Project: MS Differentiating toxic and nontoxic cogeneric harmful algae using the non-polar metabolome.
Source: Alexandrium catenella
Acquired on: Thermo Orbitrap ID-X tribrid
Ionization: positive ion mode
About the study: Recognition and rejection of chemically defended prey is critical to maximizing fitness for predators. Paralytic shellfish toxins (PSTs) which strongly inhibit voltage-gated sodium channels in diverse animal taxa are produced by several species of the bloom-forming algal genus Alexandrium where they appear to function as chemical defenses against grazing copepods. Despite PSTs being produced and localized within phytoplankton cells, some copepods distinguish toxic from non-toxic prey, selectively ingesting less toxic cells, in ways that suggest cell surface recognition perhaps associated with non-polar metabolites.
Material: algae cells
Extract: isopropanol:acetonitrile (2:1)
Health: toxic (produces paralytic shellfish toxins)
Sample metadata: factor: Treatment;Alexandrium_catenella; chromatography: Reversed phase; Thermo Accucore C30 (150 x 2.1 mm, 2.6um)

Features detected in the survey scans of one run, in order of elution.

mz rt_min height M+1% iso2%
151.035 0.73 3.5e6 7 18
170.066 0.73 3.0e6 8 15
223.989 0.73 1.5e6 6 29
242.000 0.73 1.3e6 23 27
284.047 0.73 8.1e5 - -
274.018 0.73 8.0e5 20 53
152.036 0.73 6.0e5 - -
252.144 0.73 5.9e5 - -
265.016 0.73 5.9e5 - -
231.971 0.73 5.4e5 - -
261.031 0.73 4.0e5 - -
171.067 0.73 3.8e5 - -
180.102 0.74 2.5e6 10 -
347.145 0.74 2.3e6 17 -
614.385 0.74 1.3e6 48 -
245.113 0.74 1.2e6 13 -
658.411 0.74 1.2e6 63 -
202.180 0.74 1.2e6 - -
636.398 0.74 1.2e6 74 -
680.425 0.74 1.2e6 72 -
174.149 0.74 1.1e6 - -
254.987 0.74 1.0e6 28 40
702.438 0.74 9.1e5 79 -
724.451 0.74 6.1e5 77 -
193.089 0.74 6.1e5 - -
533.340 0.74 6.0e5 44 -
746.464 0.74 5.6e5 58 -
227.139 0.74 5.3e5 - -
190.056 0.74 5.1e5 - -
518.329 0.74 4.5e5 - -
160.037 0.74 4.3e5 - -
157.058 0.74 4.0e5 - -
358.183 0.74 3.8e5 - -
299.160 0.75 2.1e6 18 -
184.032 0.75 1.8e6 - -
569.314 0.75 1.6e6 21 -
828.516 0.75 1.2e6 44 -
298.012 0.75 9.0e5 - -
657.367 0.75 8.9e5 38 -
592.372 0.75 8.8e5 61 -
570.359 0.75 7.2e5 56 -
196.008 0.75 6.8e5 - -
916.569 0.75 6.8e5 45 -
701.393 0.75 6.6e5 - -
181.108 0.75 6.2e5 - -
203.062 0.75 5.8e5 - -
489.314 0.75 5.5e5 39 -
202.042 0.75 5.2e5 - -
768.477 0.75 4.8e5 44 -
745.419 0.75 4.0e5 - -
740.464 0.76 4.3e6 34 9
349.183 0.76 2.9e6 10 -
153.034 0.76 2.5e6 13 10
213.091 0.76 2.5e6 - -
305.157 0.76 2.4e6 12 -
171.044 0.76 2.4e6 - -
393.209 0.76 2.3e6 17 -
784.490 0.76 2.1e6 46 10
260.113 0.76 2.1e6 15 -
481.262 0.76 1.9e6 18 -
437.236 0.76 1.8e6 21 -
525.288 0.76 1.5e6 23 -
613.341 0.76 1.2e6 24 -
308.041 0.76 8.7e5 - -
872.542 0.76 8.5e5 42 -
267.014 0.76 8.0e5 31 43
261.131 0.76 7.6e5 - -
467.301 0.76 6.3e5 44 -
166.065 0.76 6.2e5 - -
541.262 0.76 5.2e5 - -
548.346 0.76 5.1e5 60 -
511.327 0.76 4.8e5 73 -
215.089 0.76 4.1e5 - -
341.037 0.77 3.0e6 22 57
313.105 0.77 2.2e6 - -
371.228 0.77 2.2e6 22 -
331.008 0.77 1.2e6 18 75
415.254 0.77 1.1e6 18 -
245.067 0.77 1.0e6 - -
495.278 0.77 8.8e5 - -
423.275 0.77 7.3e5 39 -
365.157 0.77 7.2e5 - -
409.183 0.77 7.1e5 - -
379.249 0.77 7.0e5 37 -
335.002 0.77 6.7e5 - -
453.210 0.77 6.3e5 - -
445.288 0.77 6.2e5 69 -
455.017 0.77 5.3e5 - -
583.330 0.77 5.2e5 - -
497.236 0.77 4.8e5 - -
459.280 0.77 4.7e5 - -
267.145 0.77 4.1e5 - -
585.288 0.77 4.0e5 - -
300.202 0.78 3.3e6 14 -
407.225 0.78 2.2e6 26 -
321.137 0.78 2.2e6 - -
363.199 0.78 2.1e6 - -
239.149 0.78 1.7e6 - -
319.173 0.78 1.5e6 - -
352.066 0.78 1.3e6 - -
